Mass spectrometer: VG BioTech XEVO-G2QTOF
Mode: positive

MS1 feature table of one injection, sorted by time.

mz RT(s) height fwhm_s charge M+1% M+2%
154.991 207 2.0e2 5 - - -
141.958 207 1.9e2 1 - - -
123.082 207 1.2e2 2 - - -
163.111 207 2.8e2 1 - - -
175.151 207 2.3e2 3 - - -
517.145 207 1.9e2 1 - - -
159.962 207 1.3e2 2 - - -
95.085 207 1.3e2 3 - - -
167.106 207 2.3e2 3 - - -
432.278 207 1.6e2 2 - - -
169.123 207 1.5e2 3 - - -
125.096 207 1.1e2 2 - - -
458.256 207 2.6e2 1 - - -
195.066 207 1.2e2 3 - - -
451.162 208 3.2e2 1 1 44 -
135.117 208 1.8e2 1 - - -
182.986 208 1.6e2 4 - - -
430.213 208 1.4e2 2 - - -
175.147 208 1.2e2 2 - - -
451.155 208 3.4e2 4 - - -
387.201 208 3.4e2 3 - - -
189.128 208 3.1e2 5 - - -
225.147 208 2.6e2 3 - - -
161.131 208 2.5e2 2 - - -
325.071 208 1.8e2 2 - - -
308.097 208 1.8e2 2 - - -
149.092 208 1.4e2 5 - - -
283.058 208 1.3e2 2 - - -
130.968 208 3.0e2 1 - - -
357.091 208 1.2e2 2 - - -
949.262 209 3.2e2 4 - - -
432.255 209 2.7e2 2 - - -
369.197 209 2.1e2 1 - - -
183.102 209 1.8e2 4 - - -
171.995 209 1.7e2 3 - - -
199.987 209 1.4e2 4 - - -
185.115 209 1.2e2 1 - - -
451.147 209 3.8e2 2 - - -
950.280 209 2.6e2 3 - - -
308.082 209 1.2e2 4 - - -
149.098 209 2.4e2 4 - - -
209.156 209 2.1e2 3 - - -
757.224 209 1.1e2 2 - - -
189.125 209 2.8e2 2 - - -
499.190 209 1.7e2 2 - - -
235.081 209 1.2e2 2 - - -
102.033 210 1.5e2 3 - - -
225.150 210 2.5e2 6 - - -
308.089 210 2.4e2 5 - - -
171.990 210 1.7e2 3 - - -
234.085 211 3.2e2 4 - - -
137.096 211 3.0e2 3 - - -
169.975 211 2.0e2 3 - - -
154.989 211 1.5e2 11 - - -
107.083 211 1.2e2 2 - - -
147.045 211 2.9e2 2 - - -
425.168 211 1.4e2 3 - - -
154.992 211 1.3e2 3 - - -
215.071 212 3.3e2 4 - - -
147.042 212 3.1e2 3 - - -
920.270 212 2.2e2 2 - - -
179.069 213 2.7e2 3 - - -
920.238 213 2.5e2 4 - - -
357.097 213 2.3e2 4 - - -
293.106 213 2.2e2 5 - - -
133.101 213 1.2e2 3 - - -
421.147 215 3.5e2 3 - - -
355.097 215 1.4e2 8 - - -
169.085 215 1.3e2 6 - - -
921.262 215 1.3e2 5 - - -
130.047 215 1.3e2 7 - - -
337.090 215 1.6e2 5 - - -
308.094 215 1.6e2 9 - - -
102.033 215 1.4e2 3 - - -
145.050 215 1.2e2 4 - - -
400.213 215 1.2e2 1 - - -
141.957 215 2.0e2 1 - - -
464.179 215 1.9e2 1 - - -
186.955 215 2.8e2 4 - - -
148.062 215 1.5e2 4 - - -
183.100 215 2.0e2 3 - - -
464.164 215 2.0e2 2 - - -
113.964 215 1.3e2 8 - - -
223.132 216 1.2e2 2 - - -
158.002 217 1.7e2 2 - - -
183.104 217 1.3e2 2 - - -
224.165 217 1.8e2 2 - - -
227.128 217 1.2e2 2 - - -
297.078 217 1.2e2 2 - - -
186.958 217 2.1e2 2 - - -
319.116 217 1.7e2 3 - - -
409.116 217 1.4e2 2 - - -
141.054 217 2.1e2 1 - - -
169.974 217 2.0e2 4 - - -
127.073 217 1.4e2 2 - - -
627.137 217 1.2e2 3 - - -
319.041 218 2.2e2 2 - - -
919.262 218 2.4e2 2 1 36 -
158.005 218 1.4e2 3 - - -
117.091 218 2.2e2 3 - - -
